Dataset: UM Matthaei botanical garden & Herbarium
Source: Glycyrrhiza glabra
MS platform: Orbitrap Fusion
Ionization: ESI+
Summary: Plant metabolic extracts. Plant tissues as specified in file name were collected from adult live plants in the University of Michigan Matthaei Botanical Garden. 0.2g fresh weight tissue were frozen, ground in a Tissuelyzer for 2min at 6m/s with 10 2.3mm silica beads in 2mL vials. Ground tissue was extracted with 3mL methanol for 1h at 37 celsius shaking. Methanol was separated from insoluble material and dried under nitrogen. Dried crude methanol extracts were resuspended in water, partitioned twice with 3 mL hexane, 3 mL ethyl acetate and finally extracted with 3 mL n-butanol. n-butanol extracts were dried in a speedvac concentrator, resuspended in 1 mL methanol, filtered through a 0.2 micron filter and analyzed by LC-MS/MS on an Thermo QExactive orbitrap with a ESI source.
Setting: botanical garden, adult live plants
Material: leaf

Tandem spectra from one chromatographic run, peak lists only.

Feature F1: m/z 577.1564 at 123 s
457.113	100
577.164	81
481.114	74
379.082	72
409.093	71
427.102	65
511.123	60
541.135	55
559.145	55
441.104	53
363.071	49
499.124	44
523.122	42
325.070	41
421.091	40
423.092	39
439.102	36
391.081	35
433.092	34
121.029	33
163.039	33
445.105	30
463.104	30
405.081	27
393.081	27
285.040	22
403.081	21
349.072	21

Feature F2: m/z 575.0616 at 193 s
575.062	100
363.029	44
387.030	32
431.019	30
441.038	19
405.042	15
471.048	11
413.046	11
399.030	10
429.041	9
453.041	8
443.055	8
425.044	7
489.066	4
255.320	4
357.082	4
320.179	4
258.043	4
217.975	3

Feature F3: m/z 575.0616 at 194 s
575.062	100
363.029	45
387.028	33
441.038	27
431.019	22
405.042	15
471.053	10
218.265	7
320.255	7
573.046	6
443.056	6
353.977	6

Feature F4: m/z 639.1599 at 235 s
431.101	100
593.154	62
237.029	29
219.018	24
449.114	21
307.048	17
305.070	8
325.056	7
287.061	7
201.008	6
365.070	5
363.060	4
240.127	3
248.009	3
593.236	3

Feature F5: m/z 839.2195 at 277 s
447.074	100
285.021	44
378.025	40
303.032	22
379.028	20
323.021	10
234.990	6
275.993	5
327.031	4
324.024	4
747.229	3

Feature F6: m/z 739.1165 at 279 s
515.064	100
413.032	63
431.042	34
497.053	24
557.074	22
479.042	18
533.075	17
467.041	11
383.021	10
601.065	9
635.101	7
473.056	7
461.037	7
485.053	6
455.044	6
449.033	6
395.023	6
371.020	5
401.034	5
437.031	5
539.060	4
581.074	4
670.326	4
425.025	3
443.040	3
721.099	3

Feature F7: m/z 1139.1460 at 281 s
527.050	100
377.018	60
503.050	55
847.105	53
545.061	39
419.029	30
521.060	29
395.029	19
661.049	17
485.037	13
589.051	11
643.041	11
401.018	10
359.009	10
340.997	10
473.040	8
563.072	7
805.093	6
443.029	6
455.031	5
1051.172	5
415.033	5
445.047	4
315.051	4
433.039	3
437.040	3
503.123	3
613.055	3

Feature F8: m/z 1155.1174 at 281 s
659.008	100
658.004	55
519.023	43
501.013	24
416.989	21
605.022	16
483.001	14
374.980	12
464.991	10
391.982	9
452.992	9
303.049	9
440.991	8
471.002	7
569.004	7
525.014	7
561.032	7
415.984	7
392.990	6
587.017	6
543.021	6
428.989	5
494.999	4
388.962	4
356.971	4
460.980	4
604.013	4
390.972	3

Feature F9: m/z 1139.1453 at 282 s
527.050	100
377.018	59
503.050	54
847.104	51
545.060	34
521.060	28
419.029	26
395.029	19
661.049	14
485.039	14
643.039	13
340.995	12
589.052	10
473.040	9
401.020	9
359.009	8
443.030	8
455.028	8
563.073	7
467.028	5
437.038	4
805.094	4
445.046	3
433.048	3
415.036	3
461.043	3
1051.172	3

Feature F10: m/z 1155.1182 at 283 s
659.008	100
658.005	62
519.022	53
501.012	33
416.989	29
573.087	21
483.002	20
303.050	17
605.021	17
746.412	13
374.978	12
440.990	11
391.982	10
471.003	9
1037.622	8
464.990	7
225.855	6
1084.846	6
626.440	6
259.909	6
339.973	6
260.748	6
84.103	6
173.219	5
249.906	5
79.892	5

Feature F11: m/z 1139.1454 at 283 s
527.050	100
377.018	64
503.049	61
847.104	61
545.061	31
521.062	29
419.030	27
661.050	19
485.038	19
395.031	16
643.045	14
401.017	13
589.054	13
340.999	8
359.006	7
473.043	7
1008.932	6
281.065	6
753.071	6
294.025	5
526.911	5

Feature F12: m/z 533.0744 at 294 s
447.074	100
285.021	37
287.056	28
303.031	26
327.031	25
234.990	24
216.979	8
309.021	8
345.040	8
198.969	7
381.041	6
302.980	6
411.054	5
357.042	4
387.052	4
277.002	4
429.063	4
369.041	4
323.022	4
393.043	3

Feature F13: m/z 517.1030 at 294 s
329.070	100
431.102	88
219.018	29
237.029	29
311.059	20
473.112	19
449.115	19
347.080	17
352.086	9
307.048	9
201.007	8
261.029	8
371.081	6
383.081	6
158.997	5
287.060	5
333.786	5
333.853	5
301.892	5
357.051	5
177.008	4
161.100	4
329.040	4
269.271	4
488.530	4
259.208	4
110.023	4
102.032	3

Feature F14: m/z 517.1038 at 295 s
329.070	100
431.101	89
219.018	36
237.028	36
311.059	20
347.080	19
473.114	19
449.112	19
307.048	13
305.069	11
261.029	8
201.008	8
371.081	7
287.059	5
353.071	4
472.125	4
82.924	4
279.041	4
241.027	3
383.082	3
365.068	3
387.787	3
185.011	3

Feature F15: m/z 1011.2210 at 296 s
447.074	100
533.075	24
285.021	17
327.031	15
303.030	12
234.990	10
489.085	9
345.041	7
497.057	6
381.042	5
411.051	5
302.979	4
357.041	4
393.041	4
387.052	4
429.062	3
323.022	3
446.069	3
670.331	3

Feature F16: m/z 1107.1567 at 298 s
511.055	100
361.023	75
487.055	64
815.113	61
529.067	42
505.065	33
403.033	26
379.034	21
469.045	16
557.091	15
343.011	14
385.021	14
573.062	12
611.050	12
629.064	10
325.005	8
547.076	8
457.045	8
439.035	7
427.033	6
417.049	6
421.042	4
287.057	4
513.099	4
429.053	3
445.041	3
261.031	3
451.031	3

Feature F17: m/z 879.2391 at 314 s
459.097	100
441.086	62
219.018	51
415.107	49
237.028	36
315.054	33
843.217	29
681.165	27
289.075	26
333.065	24
271.064	23
537.122	21
357.065	19
339.054	19
655.182	15
835.250	10
201.008	10
699.174	8
879.233	8
493.133	7
393.066	7
673.198	7
399.076	6
369.065	6
717.186	6
511.143	6
817.238	6
381.065	6

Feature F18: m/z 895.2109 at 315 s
457.059	100
475.068	67
553.094	56
697.136	54
509.104	32
269.026	22
439.047	17
241.086	15
535.085	13
355.026	11
474.058	11
431.079	10
859.198	9
498.087	7
367.029	6
255.009	6
747.631	6
751.479	6
331.027	5
313.015	5
553.694	5
358.026	5
391.024	5
307.320	4
88.046	4

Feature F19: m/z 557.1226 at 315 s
457.058	100
475.069	58
367.027	23
439.047	21
313.016	17
331.027	10
309.037	9
355.026	8
409.038	8
381.042	7
287.036	6
513.102	6
301.016	6
498.087	4
269.026	4
399.053	4
271.043	3
397.037	3

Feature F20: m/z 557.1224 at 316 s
457.058	100
475.068	56
367.027	24
439.048	19
313.016	18
309.036	8
301.015	8
355.028	8
513.102	7
287.035	7
269.028	7
331.026	7
381.043	6
498.085	6
409.038	6
177.055	5
271.043	4
532.089	4
212.129	3

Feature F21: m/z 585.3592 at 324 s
585.361	100
337.107	34
333.847	7
333.807	6
467.261	4
95.112	4
80.091	3
485.695	3
330.379	3
82.918	2
153.046	2

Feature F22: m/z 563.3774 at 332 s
207.099	100
177.089	98
253.141	74
223.131	55
283.151	29
333.845	22
193.120	12
333.808	8
271.095	8
321.281	7
299.186	7
454.453	6
330.161	6
329.192	6
333.928	5
251.128	5
107.849	5
109.037	5

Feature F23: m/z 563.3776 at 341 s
207.099	100
177.089	96
253.141	80
223.130	55
283.152	36
329.194	16
333.872	15
333.830	10
193.119	9
369.226	6
219.812	5
196.994	5
82.929	5
271.217	5
115.056	5

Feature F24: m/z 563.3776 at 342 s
207.099	100
177.088	86
253.141	77
223.130	49
283.151	22
329.194	15
333.828	13
333.869	13
193.120	11
369.225	7
299.184	7
333.975	6
551.036	5
189.188	5
205.037	5
82.924	5
82.886	4

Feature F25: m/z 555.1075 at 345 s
352.027	100
473.053	67
329.011	38
347.021	35
407.024	24
371.020	21
383.022	15
413.033	11
333.866	10
395.023	10
370.038	10
425.031	8
258.006	7
393.054	7
311.001	6
421.170	5
397.038	5
423.711	4
365.122	4
262.053	4
333.829	4
282.857	4
82.925	3

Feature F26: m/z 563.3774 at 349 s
177.088	100
207.099	100
253.141	78
223.131	68
283.151	26
329.193	15
193.119	12
207.130	6
371.331	6
183.147	5
291.111	5
106.131	5
114.960	4
77.957	4
59.005	4

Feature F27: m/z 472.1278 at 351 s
174.969	100
345.100	67
234.990	45
260.969	32
200.948	23
285.078	22
431.101	13
320.990	12
216.980	12
327.089	11
253.000	11
333.846	10
248.969	7
218.958	7
333.886	6
242.959	6
186.969	6
198.968	4
301.995	4
278.979	4
192.980	3
271.095	3
69.071	3
153.133	3
280.959	3

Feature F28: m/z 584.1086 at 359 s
457.081	100
331.049	85
481.081	44
373.060	36
475.093	32
349.059	26
439.072	26
355.048	25
517.101	19
561.089	17
415.070	16
397.060	15
313.039	14
493.100	13
369.064	12
295.031	11
499.095	11
219.018	10
354.066	9
387.075	8
421.057	7
409.061	7
158.997	6
261.028	6
459.501	6
116.888	6
175.051	6
153.922	6

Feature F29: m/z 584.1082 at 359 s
457.081	100
331.049	72
373.059	38
481.081	35
475.093	34
355.049	29
439.071	23
349.060	22
561.093	16
493.103	16
313.039	15
517.101	15
387.075	12
415.070	12
499.092	12
397.059	12
295.031	9
409.058	8
219.017	7
369.065	7
261.027	7
201.007	6
511.114	6
427.074	6
535.108	5
399.074	4
158.996	4
543.082	4

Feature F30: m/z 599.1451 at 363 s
251.059	100
293.070	85
233.049	75
231.069	57
191.038	32
337.061	29
275.059	27
249.079	26
98.976	24
177.008	20
335.081	17
116.986	14
209.049	14
319.050	13
355.069	12
134.996	10
311.080	10
189.060	9
218.017	9
251.035	9
195.018	8
220.997	8
233.070	7
215.038	7
269.069	7
341.857	5
193.233	4
226.956	4

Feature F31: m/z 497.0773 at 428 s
371.993	100
410.045	54
400.994	41
417.998	38
297.006	35
451.071	33
474.074	31
353.982	27
406.003	22
395.019	20
333.910	20
390.003	19
392.035	18
428.055	18
441.029	18
374.025	17
456.069	17
378.004	15
399.988	15
333.871	13
446.069	12
359.993	11
447.039	11
442.036	11
424.025	11
415.050	10
278.996	9
377.010	9

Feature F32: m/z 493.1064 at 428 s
452.079	100
447.074	40
470.090	27
373.000	25
411.053	22
354.990	18
429.064	16
326.995	11
357.042	11
493.107	7
345.005	5
417.062	5

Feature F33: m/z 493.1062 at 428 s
452.080	100
447.074	36
470.091	28
373.000	26
411.052	22
429.064	16
354.991	16
357.043	12
493.105	10
326.996	9
345.006	5
417.065	5

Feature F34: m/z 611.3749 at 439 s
611.373	100
493.277	16
433.252	8
347.181	7
579.346	5
465.277	2
303.050	2
333.871	2
356.071	2
355.073	1
336.959	1
122.032	1

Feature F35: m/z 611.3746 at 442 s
611.374	100
493.274	16
433.092	14
553.150	11
433.252	8
347.180	8
579.347	4
449.086	4
329.029	4
593.265	2
465.279	2
473.127	2
529.327	2
177.018	2
356.072	2
507.326	2
303.052	2
593.179	1
281.082	1
147.044	1
533.241	1
355.069	1
131.050	1
369.060	1
269.081	1
253.088	1
349.199	1

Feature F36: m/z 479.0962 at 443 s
479.096	100
307.283	19
399.308	15
402.057	10
349.104	3
306.280	2
392.159	1
333.768	1
82.931	1
203.918	1
60.092	1
81.070	1
85.102	1
123.972	1
96.993	1

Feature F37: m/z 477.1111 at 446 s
436.085	100
413.069	36
431.080	33
427.048	31
357.006	14
477.111	8
395.058	7
147.044	7
454.096	6
409.038	4
370.985	4
375.016	3

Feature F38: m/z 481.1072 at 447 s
431.044	100
458.092	89
440.081	74
435.076	68
371.059	44
399.054	24
417.065	23
481.103	22
297.006	17
269.012	17
333.007	16
389.070	15
314.996	12
295.028	11
397.038	10
321.005	8
369.046	7
271.026	6
287.023	6
346.988	6
285.008	5
367.015	5
278.998	4
302.997	4
251.002	4
342.996	4
353.049	3
349.003	3

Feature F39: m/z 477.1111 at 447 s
436.085	100
431.080	32
413.069	31
427.048	29
357.006	11
454.096	7
395.058	7
147.044	7
477.112	7
370.986	3
409.037	3

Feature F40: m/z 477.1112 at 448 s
209.117	100
135.081	34
436.084	30
173.096	14
413.068	9
431.078	9
427.049	7
309.207	5

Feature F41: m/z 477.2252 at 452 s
477.225	100
391.152	19
363.121	11
436.086	9
336.262	9
405.167	8
395.054	5
346.784	4
316.667	4
99.136	4
382.738	4
55.903	4

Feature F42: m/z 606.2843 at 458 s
606.284	100
547.270	14
459.218	9
519.239	8
574.258	7
546.260	5
591.262	2
505.259	1
460.226	1
461.232	1
563.267	1
531.239	1

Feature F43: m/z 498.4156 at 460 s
171.014	100
239.113	36
475.400	31
391.306	20
155.019	18
153.004	17
223.118	15
221.103	7
194.030	5
137.009	3

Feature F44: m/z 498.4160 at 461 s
171.014	100
239.113	35
475.400	31
391.306	20
153.003	19
155.019	18
223.118	14
221.102	7
194.030	4

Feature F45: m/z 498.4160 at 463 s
171.014	100
239.113	37
475.400	34
391.306	21
153.003	19
155.019	18
223.118	16
221.103	7
194.030	5
137.008	4

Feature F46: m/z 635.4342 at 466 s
177.089	100
223.130	79
207.099	41
253.141	35
179.104	35
193.120	30
163.073	26
239.125	24
209.115	10
131.107	6
255.157	5
59.050	5
325.199	5
285.167	4
459.072	4
369.223	4
251.125	4

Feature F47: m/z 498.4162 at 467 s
171.014	100
475.400	81
239.113	52
391.306	35
223.118	21
155.019	19
153.003	17
221.102	8
457.389	5
194.030	4
407.301	3

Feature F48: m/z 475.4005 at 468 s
171.014	100
475.401	56
239.113	43
177.088	28
391.307	26
207.099	21
155.019	17
223.117	17
253.141	16
153.003	14
343.081	12
221.102	8
457.391	6
407.302	3
194.031	3
428.738	3

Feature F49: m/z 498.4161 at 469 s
171.014	100
239.113	37
475.400	31
391.306	21
155.019	18
153.004	17
223.118	13
221.103	7
194.030	5

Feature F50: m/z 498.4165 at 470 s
171.014	100
239.113	35
475.400	33
391.306	21
155.019	17
153.003	17
223.118	15
221.103	7
194.030	5

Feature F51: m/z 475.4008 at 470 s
171.014	100
475.400	59
239.113	45
177.088	27
391.305	23
207.099	18
253.141	17
223.118	17
153.004	16
434.072	16
155.019	16
221.103	7
407.300	6
411.052	5
313.275	4
425.032	4
434.200	4
457.394	4
283.151	4
347.127	3
